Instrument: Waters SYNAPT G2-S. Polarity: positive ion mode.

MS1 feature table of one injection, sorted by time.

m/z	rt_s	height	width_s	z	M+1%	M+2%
245.150	59	7.9e2	15	-	-	-
271.108	59	7.8e2	16	-	-	-
261.987	59	7.8e2	15	-	-	-
184.076	59	7.6e2	15	-	-	-
171.150	59	5.7e2	48	-	-	-
204.033	59	5.3e2	31	-	-	-
148.061	59	5.0e2	25	-	-	-
220.119	62	2.7e3	23	-	-	-
353.084	62	2.0e3	23	-	-	-
349.140	62	1.7e3	15	-	-	-
184.108	62	1.7e3	16	-	-	-
197.006	62	1.6e3	20	-	-	-
168.029	62	1.3e3	16	-	-	-
350.123	62	1.3e3	16	-	-	-
149.022	62	8.9e2	23	-	-	-
354.128	62	7.9e2	15	-	-	-
111.008	62	7.7e2	20	-	-	-
170.062	62	6.5e2	25	-	-	-
168.981	62	6.4e2	15	-	-	-
341.027	62	5.7e2	31	-	-	-
212.054	66	2.7e3	12	-	-	-
181.097	66	2.7e3	25	-	-	-
325.053	66	2.6e3	25	-	-	-
286.056	66	2.5e3	23	-	-	-
230.102	66	2.1e3	20	-	-	-
143.034	66	1.9e3	20	-	-	-
238.094	66	1.9e3	15	-	-	-
213.037	66	1.7e3	12	-	-	-
407.114	66	1.7e3	20	-	-	-
227.139	66	1.6e3	16	-	-	-
288.144	66	1.6e3	25	-	-	-
366.040	66	1.5e3	12	-	-	-
268.971	66	1.1e3	15	-	-	-
230.139	66	9.8e2	28	-	-	-
306.154	66	9.4e2	15	-	-	-
129.016	66	4.0e2	25	-	-	-
121.076	66	3.7e2	16	-	-	-
116.071	71	2.6e3	36	-	-	-
367.063	71	2.4e3	20	-	-	-
310.101	71	2.2e3	16	-	-	-
261.145	71	1.9e3	33	-	-	-
213.123	71	1.8e3	20	-	-	-
119.017	71	1.7e3	13	-	-	-
184.097	71	1.4e3	25	-	-	-
224.102	71	1.2e3	25	-	-	-
208.063	71	9.1e2	23	-	-	-
199.083	71	8.3e2	33	-	-	-
245.064	71	7.4e2	20	-	-	-
230.047	71	6.8e2	23	-	-	-
193.930	71	6.5e2	44	-	-	-
188.092	71	6.5e2	23	-	-	-
276.180	71	4.9e2	33	-	-	-
259.077	71	4.8e2	31	-	-	-
121.065	74	2.6e3	16	-	-	-
156.065	74	1.6e3	28	-	-	-
309.002	74	8.2e2	23	-	-	-
182.044	74	6.7e2	16	-	-	-
176.034	74	6.6e2	28	-	-	-
281.075	74	5.9e2	40	-	-	-
242.063	74	5.4e2	16	-	-	-
200.128	74	4.9e2	33	-	-	-
140.046	74	4.7e2	20	-	-	-
196.963	74	4.3e2	16	-	-	-
126.972	74	2.8e2	33	-	-	-
142.098	79	2.7e3	16	-	-	-
175.048	79	2.5e3	13	-	-	-
185.092	79	2.2e3	16	-	-	-
229.032	79	2.1e3	36	-	-	-
156.139	79	1.9e3	13	-	-	-
164.107	79	7.0e2	16	-	-	-
413.265	79	6.1e2	31	-	-	-
215.972	79	5.1e2	28	-	-	-
190.933	79	4.8e2	28	-	-	-
153.912	79	4.7e2	25	-	-	-
141.959	79	4.5e2	31	-	-	-
203.150	79	4.2e2	20	-	-	-
321.081	79	3.7e2	28	-	-	-
137.060	82	2.8e3	36	-	-	-
108.045	82	1.8e3	23	-	-	-
104.071	82	1.7e3	16	-	-	-
143.082	82	1.5e3	25	-	-	-
240.978	82	5.4e2	16	-	-	-
149.023	87	2.5e3	15	-	-	-
140.082	87	2.2e3	15	-	-	-
218.081	87	2.0e3	20	-	-	-
379.086	87	1.8e3	40	-	-	-
234.087	87	9.2e2	16	-	-	-
124.991	87	8.3e2	12	-	-	-
300.051	87	6.6e2	28	-	-	-
301.076	87	3.4e2	15	-	-	-
112.076	90	2.4e3	20	-	-	-
167.032	90	2.2e3	16	-	-	-
341.047	90	1.5e3	20	-	-	-
365.045	90	1.3e3	12	-	-	-
157.098	90	1.1e3	23	-	-	-
359.035	90	9.1e2	12	-	-	-
182.996	90	5.7e2	15	-	-	-
381.021	90	3.6e2	23	-	-	-
112.956	90	3.3e2	23	-	-	-
322.038	94	2.6e3	20	-	-	-
212.103	94	2.4e3	12	-	-	-
162.022	94	1.6e3	15	-	-	-
195.912	94	9.0e2	36	-	-	-
161.071	99	1.2e3	12	-	-	-
240.086	102	2.6e3	44	-	-	-
222.076	102	2.5e3	40	-	-	-
195.077	102	1.1e3	13	-	-	-
171.077	102	7.6e2	16	-	-	-
137.071	107	2.2e3	17	-	-	-
237.087	107	2.0e3	25	-	-	-
124.076	107	1.9e3	21	-	-	-
140.070	107	1.7e3	25	-	-	-
292.085	110	2.7e3	17	-	-	-
222.112	110	2.6e3	20	-	-	-
236.091	110	2.5e3	46	-	-	-
110.071	110	2.5e3	25	-	-	-
156.077	110	2.4e3	20	-	-	-
178.087	110	2.2e3	32	-	-	-
253.068	110	2.1e3	32	-	-	-
366.177	110	2.0e3	21	-	-	-
224.091	110	2.0e3	29	-	-	-
220.061	110	1.5e3	25	-	-	-
234.077	110	1.4e3	24	-	-	-
241.069	110	1.4e3	17	-	-	-
193.097	110	1.2e3	20	-	-	-
241.118	110	1.2e3	29	-	-	-
215.139	115	2.7e3	20	-	-	-
237.123	115	2.7e3	20	-	-	-
266.102	115	2.4e3	37	-	-	-
152.107	115	2.1e3	17	-	-	-
225.074	115	1.9e3	46	-	-	-
369.081	115	1.9e3	33	-	-	-
210.075	115	1.4e3	25	-	-	-
111.044	119	2.1e3	20	-	-	-
268.117	119	1.6e3	20	-	-	-
199.096	119	1.5e3	61	-	-	-
191.081	119	1.3e3	42	-	-	-
182.118	119	1.3e3	29	-	-	-
210.112	122	2.7e3	29	-	-	-
227.125	122	2.4e3	66	-	-	-
169.133	122	2.3e3	29	-	-	-
249.123	122	2.2e3	17	-	-	-
130.087	122	1.9e3	20	-	-	-
125.060	122	1.9e3	34	-	-	-
441.137	122	1.6e3	49	-	-	-
443.152	122	1.6e3	57	-	-	-
264.123	122	1.5e3	86	-	-	-
252.123	122	1.5e3	41	-	-	-
417.134	122	1.2e3	29	-	-	-
205.048	127	2.6e3	29	-	-	-
193.049	127	2.4e3	20	-	-	-
121.065	127	2.3e3	32	-	-	-
279.094	127	2.0e3	53	-	-	-
206.082	127	1.1e3	37	-	-	-
429.172	131	2.6e3	42	-	-	-
135.081	131	2.6e3	66	-	-	-
369.115	131	2.5e3	32	-	-	-
131.086	131	2.1e3	91	-	-	-
235.058	131	2.0e3	25	-	-	-
211.095	131	2.0e3	50	-	-	-
355.101	131	1.8e3	42	-	-	-
407.095	131	1.8e3	24	-	-	-
276.125	131	1.7e3	25	-	-	-
168.102	131	1.6e3	34	-	-	-
247.095	131	1.6e3	57	-	-	-
219.101	131	1.3e3	37	-	-	-
469.203	131	1.3e3	42	-	-	-
215.107	131	9.5e2	41	-	-	-
163.075	136	2.4e3	44	-	-	-
421.110	136	2.4e3	29	-	-	-
320.115	136	2.3e3	41	-	-	-
169.086	136	2.2e3	29	-	-	-
121.101	136	1.5e3	65	-	-	-
244.096	136	1.3e3	41	-	-	-
151.112	136	1.1e3	61	-	-	-
141.069	136	9.3e2	74	-	-	-
322.130	139	2.8e3	24	-	-	-
279.086	139	2.4e3	29	-	-	-
286.110	139	1.4e3	41	-	-	-
179.107	144	2.8e3	20	-	-	-
323.110	144	2.4e3	17	-	-	-
325.124	144	2.3e3	57	-	-	-
359.131	144	2.1e3	15	-	-	-
328.119	144	2.0e3	20	-	-	-
332.078	144	1.7e3	20	-	-	-
157.086	144	1.4e3	33	-	-	-
443.187	144	8.7e2	57	-	-	-
427.193	148	2.5e3	20	-	-	-
233.081	148	1.8e3	44	-	-	-
379.172	148	1.6e3	25	-	-	-
354.134	148	1.5e3	37	-	-	-
351.142	148	1.4e3	45	-	-	-
335.148	148	1.3e3	49	-	-	-
308.151	148	1.3e3	49	-	-	-
325.161	148	1.2e3	54	-	-	-
353.121	151	2.6e3	29	-	-	-
203.069	151	1.7e3	85	-	-	-
161.060	151	1.5e3	61	-	-	-
177.091	151	1.3e3	52	-	-	-
523.235	156	2.1e3	17	-	-	-
263.089	159	2.8e3	45	-	-	-
139.075	159	2.8e3	17	-	-	-
302.101	159	2.6e3	29	-	-	-
399.164	159	2.4e3	17	-	-	-
371.131	159	2.3e3	37	1	25	-
295.152	159	2.0e3	90	-	-	-
291.121	159	1.9e3	36	-	-	-
355.135	159	1.7e3	49	-	-	-
453.172	159	1.5e3	32	-	-	-
109.101	159	1.3e3	61	-	-	-
303.084	159	1.2e3	29	-	-	-
271.098	159	1.2e3	25	-	-	-
237.110	159	1.2e3	57	-	-	-
223.132	159	1.0e3	29	-	-	-
129.070	159	8.8e2	57	-	-	-
263.127	159	7.8e2	29	-	-	-
209.154	159	7.5e2	49	-	-	-
133.065	164	2.8e3	61	-	-	-
163.112	164	1.5e3	52	-	-	-
279.095	164	1.4e3	29	-	-	-
221.154	164	1.2e3	49	-	-	-
139.112	164	5.8e2	33	-	-	-
297.130	168	2.0e3	49	-	-	-
239.126	168	1.9e3	69	-	-	-
280.117	168	1.4e3	32	-	-	-
159.117	168	1.4e3	74	-	-	-
147.081	168	1.3e3	28	-	-	-
273.075	168	7.5e2	49	-	-	-
483.147	173	2.5e3	48	-	-	-
201.126	173	2.2e3	50	-	-	-
293.149	173	1.7e3	33	-	-	-
274.108	173	1.1e3	20	-	-	-
229.084	173	8.6e2	65	-	-	-
471.220	176	2.7e3	24	-	-	-
276.124	176	2.5e3	20	-	-	-
175.148	176	1.5e3	33	-	-	-
194.118	176	1.3e3	80	-	-	-
485.195	176	6.3e2	28	-	-	-
311.183	180	1.8e3	20	-	-	-
357.151	180	1.1e3	24	-	-	-
385.182	180	8.7e2	28	-	-	-
307.151	180	8.0e2	33	-	-	-
343.133	180	8.0e2	37	-	-	-
131.049	180	8.0e2	25	-	-	-
187.126	180	6.3e2	117	-	-	-
235.133	184	2.5e3	20	-	-	-
323.157	184	2.2e3	25	-	-	-
253.142	184	1.9e3	28	-	-	-
211.131	184	1.7e3	45	-	-	-
421.146	184	1.5e3	64	-	-	-
217.123	184	1.3e3	69	-	-	-
297.167	184	1.0e3	61	-	-	-
357.189	184	4.9e2	35	-	-	-
147.044	184	3.9e2	25	-	-	-
265.142	188	2.1e3	24	-	-	-
405.114	188	1.7e3	41	-	-	-
332.152	188	1.6e3	24	-	-	-
467.187	188	1.0e3	24	-	-	-
288.125	188	7.5e2	20	-	-	-
210.117	188	6.8e2	45	-	-	-
159.081	188	6.1e2	20	-	-	-
289.106	188	6.0e2	35	-	-	-
208.104	188	5.7e2	37	-	-	-
251.163	188	5.3e2	40	-	-	-
252.123	193	2.4e3	12	-	-	-
173.096	193	2.3e3	17	-	-	-
287.125	193	1.9e3	17	-	-	-
337.162	193	1.6e3	48	-	-	-
275.126	193	1.6e3	17	-	-	-
219.138	193	1.6e3	70	-	-	-
173.132	193	1.2e3	74	-	-	-
155.086	193	7.5e2	68	-	-	-
199.112	193	4.3e2	32	-	-	-
235.094	196	1.9e3	20	-	-	-
279.120	196	1.5e3	24	-	-	-
261.111	196	1.1e3	65	-	-	-
227.128	196	8.4e2	25	-	-	-
102.013	196	5.7e2	154	-	-	-
245.155	196	3.6e2	25	-	-	-
229.141	201	2.2e3	23	-	-	-
247.095	201	2.1e3	32	-	-	-
361.183	201	2.0e3	28	-	-	-
259.094	201	1.8e3	20	-	-	-
225.124	201	1.1e3	32	-	-	-
207.068	201	6.9e2	32	-	-	-
248.095	201	6.6e2	45	-	-	-
429.112	201	6.2e2	23	-	-	-
261.148	201	5.6e2	23	-	-	-
175.148	204	2.2e3	20	-	-	-
269.137	204	1.8e3	12	-	-	-
263.127	204	1.2e3	89	-	-	-
295.187	204	1.0e3	32	-	-	-
267.158	204	9.5e2	57	-	-	-
247.099	204	8.5e2	37	-	-	-
449.177	204	7.6e2	28	-	-	-
397.144	204	5.8e2	60	-	-	-
431.190	204	5.4e2	24	-	-	-
201.956	204	4.6e2	28	-	-	-
193.052	208	2.8e3	32	-	-	-
411.199	208	2.6e3	15	-	-	-
125.096	208	1.6e3	23	-	-	-
305.136	208	6.2e2	48	-	-	-
341.159	208	4.4e2	20	-	-	-
367.136	213	2.6e3	17	1	26	-
411.129	213	9.7e2	37	-	-	-
195.136	213	9.3e2	28	-	-	-
271.096	213	8.2e2	40	-	-	-
321.168	213	6.2e2	28	-	-	-
309.168	213	6.1e2	61	-	-	-
365.119	216	2.6e3	25	-	-	-
394.196	216	1.8e3	25	-	-	-
116.976	216	4.6e2	144	-	-	-
173.079	221	2.8e3	17	-	-	-
193.062	221	2.2e3	36	-	-	-
401.141	221	1.8e3	20	-	-	-
407.167	221	1.4e3	40	-	-	-
309.227	221	1.3e3	21	-	-	-
331.209	221	1.2e3	21	-	-	-
329.097	221	1.0e3	23	-	-	-
385.118	221	8.4e2	28	-	-	-
137.096	221	6.6e2	33	-	-	-
181.122	221	5.8e2	45	-	-	-
315.122	221	4.8e2	43	-	-	-
161.096	224	1.6e3	36	-	-	-
477.138	224	1.3e3	20	-	-	-
523.212	224	1.1e3	20	-	-	-
305.100	224	1.1e3	25	-	-	-
317.119	224	5.5e2	32	-	-	-
405.108	224	4.2e2	33	-	-	-
117.959	224	3.0e2	45	-	-	-
497.125	229	2.6e3	20	-	-	-
450.175	229	1.2e3	28	-	-	-
273.109	229	1.0e3	28	-	-	-
331.114	229	8.7e2	53	-	-	-
308.151	229	3.3e2	36	-	-	-
413.178	229	3.2e2	33	-	-	-
421.110	233	2.0e3	20	-	-	-
225.112	233	1.9e3	32	-	-	-
269.189	233	8.2e2	36	-	-	-
319.151	233	3.8e2	40	-	-	-
191.143	236	1.6e3	33	-	-	-
136.931	236	9.3e2	181	-	-	-
138.055	236	9.0e2	36	-	-	-
410.148	236	8.6e2	93	-	-	-
312.151	236	4.8e2	36	-	-	-
140.068	241	2.0e3	198	-	-	-
523.253	241	1.0e3	35	-	-	-
144.992	241	9.7e2	189	-	-	-
461.143	241	3.1e2	33	-	-	-
351.142	244	1.9e3	16	-	-	-
257.135	244	1.2e3	25	-	-	-
139.007	244	1.2e3	16	-	-	-
331.172	244	1.0e3	23	-	-	-
414.269	244	7.9e2	53	-	-	-
318.172	244	6.4e2	28	-	-	-
181.933	244	3.6e2	32	-	-	-
423.126	249	2.7e3	33	1	15	-
358.222	249	2.7e3	16	-	-	-
451.193	249	2.5e3	35	-	-	-
467.152	249	1.6e3	16	-	-	-
279.158	249	1.2e3	78	-	-	-
207.138	249	8.7e2	52	-	-	-
180.103	249	4.1e2	16	-	-	-
221.115	253	2.6e3	16	-	-	-
455.187	253	1.4e3	28	-	-	-
328.119	253	3.7e2	36	-	-	-
306.136	257	2.1e3	15	-	-	-
237.110	257	1.9e3	15	-	-	-
124.007	257	1.4e3	20	-	-	-
283.095	257	1.2e3	20	-	-	-
345.149	257	8.4e2	56	-	-	-
271.205	257	7.1e2	45	-	-	-
209.928	257	4.0e2	117	-	-	-
223.132	261	2.6e3	28	-	-	-
163.112	261	2.6e3	33	-	-	-
159.117	261	2.1e3	17	-	-	-
201.127	261	2.0e3	36	-	-	-
143.085	261	1.7e3	23	-	-	-
128.062	261	1.5e3	17	-	-	-
183.117	261	1.5e3	20	-	-	-
235.096	261	1.5e3	28	-	-	-
189.128	261	1.5e3	40	-	-	-
211.111	261	1.5e3	23	-	-	-
187.112	261	1.4e3	40	-	-	-
229.156	261	1.2e3	17	-	-	-
145.063	261	1.1e3	25	-	-	-
157.101	261	1.0e3	32	-	-	-
203.143	261	7.9e2	48	-	-	-
181.123	261	7.7e2	52	-	-	-
185.132	261	6.7e2	36	-	-	-
115.040	261	4.8e2	28	-	-	-
207.065	261	3.3e2	53	-	-	-
163.076	264	2.2e3	23	-	-	-
301.162	264	1.8e3	23	-	-	-
469.202	264	1.7e3	20	-	-	-
432.126	264	1.1e3	36	-	-	-
435.125	264	9.4e2	28	-	-	-
110.976	264	4.3e2	76	-	-	-
236.169	264	4.2e2	28	-	-	-
147.117	269	2.5e3	28	-	-	-
